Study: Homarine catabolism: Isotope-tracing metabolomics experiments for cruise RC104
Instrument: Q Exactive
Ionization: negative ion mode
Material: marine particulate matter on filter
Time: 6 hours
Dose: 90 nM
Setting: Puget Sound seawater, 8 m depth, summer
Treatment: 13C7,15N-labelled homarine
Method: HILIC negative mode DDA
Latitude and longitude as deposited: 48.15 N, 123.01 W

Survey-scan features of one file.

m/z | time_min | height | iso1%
138.9362 | 16.65 | 1.3e4 | -
82.0285 | 16.67 | 1.1e5 | -
124.0504 | 16.67 | 7.2e4 | -
157.0509 | 16.67 | 7.1e4 | -
159.0665 | 16.67 | 6.2e4 | -
111.0550 | 16.67 | 6.0e4 | -
175.0616 | 16.67 | 5.0e4 | -
149.0457 | 16.67 | 4.1e4 | -
165.0183 | 16.67 | 3.0e4 | -
76.9867 | 16.67 | 2.3e4 | -
104.0240 | 16.67 | 1.8e4 | -
188.0568 | 16.67 | 1.8e4 | -
142.0399 | 16.67 | 1.4e4 | -
131.0351 | 16.69 | 1.1e5 | -
95.0237 | 16.69 | 9.1e4 | -
133.0507 | 16.69 | 8.5e4 | -
150.0662 | 16.69 | 8.0e4 | -
108.0190 | 16.69 | 6.2e4 | -
93.0081 | 16.69 | 6.2e4 | -
90.0084 | 16.69 | 6.1e4 | -
131.0813 | 16.69 | 4.5e4 | -
125.0344 | 16.69 | 4.5e4 | -
187.0616 | 16.69 | 4.4e4 | -
96.0077 | 16.69 | 4.1e4 | -
140.0453 | 16.69 | 3.1e4 | -
146.0348 | 16.69 | 3.1e4 | -
160.0618 | 16.69 | 3.0e4 | -
135.0551 | 16.69 | 2.8e4 | -
166.0612 | 16.69 | 2.5e4 | -
135.0300 | 16.69 | 2.4e4 | -
216.0883 | 16.69 | 2.3e4 | -
150.0297 | 16.69 | 2.2e4 | -
117.0193 | 16.69 | 2.2e4 | -
184.0619 | 16.69 | 2.1e4 | -
69.0081 | 16.69 | 2.1e4 | -
151.0502 | 16.69 | 2.0e4 | -
76.0026 | 16.69 | 1.9e4 | -
95.0601 | 16.69 | 1.7e4 | -
137.0457 | 16.69 | 1.6e4 | -
201.0772 | 16.69 | 1.6e4 | -
206.1623 | 16.69 | 1.6e4 | -
61.0006 | 16.71 | 1.1e5 | -
212.1306 | 16.71 | 4.0e4 | -
61.0362 | 16.71 | 3.5e4 | -
274.9216 | 16.71 | 1.7e4 | -
158.0461 | 16.75 | 1.6e4 | -
93.0332 | 16.77 | 7.8e4 | -
194.9297 | 16.77 | 4.0e4 | -
61.0165 | 16.77 | 3.3e4 | -
241.9228 | 16.77 | 1.6e4 | -
203.9282 | 16.77 | 1.5e4 | -
212.1089 | 16.77 | 1.3e4 | -
118.9407 | 16.79 | 4.9e4 | -
270.0654 | 16.81 | 1.2e4 | -
209.0086 | 16.83 | 6.1e4 | -
144.0555 | 16.83 | 3.3e4 | -
172.0619 | 16.83 | 2.8e4 | -
191.0566 | 16.83 | 2.7e4 | -
178.0612 | 16.83 | 2.0e4 | -
156.0556 | 16.83 | 1.8e4 | -
110.0234 | 16.83 | 1.6e4 | -
117.9273 | 16.85 | 2.0e4 | -
121.0282 | 16.88 | 2.8e4 | -
98.9477 | 16.88 | 1.9e4 | -
322.9179 | 16.88 | 1.9e4 | -
225.0886 | 16.88 | 1.7e4 | -
138.9363 | 16.88 | 1.7e4 | -
61.0005 | 16.90 | 1.1e5 | -
116.0190 | 16.92 | 1.6e4 | -
61.0167 | 16.94 | 2.8e4 | -
308.8909 | 16.94 | 1.8e4 | -
164.0818 | 16.96 | 1.8e4 | -
105.0445 | 16.98 | 1.1e5 | -
99.9244 | 16.98 | 4.2e4 | -
262.9012 | 16.98 | 2.2e4 | -
154.0611 | 16.98 | 1.4e4 | -
76.0027 | 16.98 | 1.3e4 | -
246.9293 | 16.98 | 1.2e4 | -
113.0230 | 16.98 | 1.2e4 | -
95.0237 | 17.00 | 8.1e4 | -
110.0346 | 17.00 | 7.4e4 | -
96.0553 | 17.00 | 3.7e4 | -
116.0241 | 17.00 | 3.2e4 | -
161.0458 | 17.00 | 2.7e4 | -
127.0500 | 17.00 | 2.4e4 | -
139.0501 | 17.00 | 2.3e4 | -
108.0383 | 17.00 | 2.0e4 | -
258.9438 | 17.00 | 2.0e4 | -
316.9011 | 17.00 | 1.4e4 | -
286.8881 | 17.00 | 1.3e4 | -
148.0505 | 17.03 | 1.1e5 | 9
65.0132 | 17.03 | 1.1e5 | -
133.9839 | 17.03 | 9.1e4 | -
163.0615 | 17.03 | 8.8e4 | -
107.0431 | 17.03 | 6.2e4 | -
138.0660 | 17.03 | 4.9e4 | -
214.9330 | 17.03 | 4.5e4 | -
66.0084 | 17.03 | 4.4e4 | -
111.0186 | 17.03 | 3.7e4 | -
177.0772 | 17.03 | 3.7e4 | -
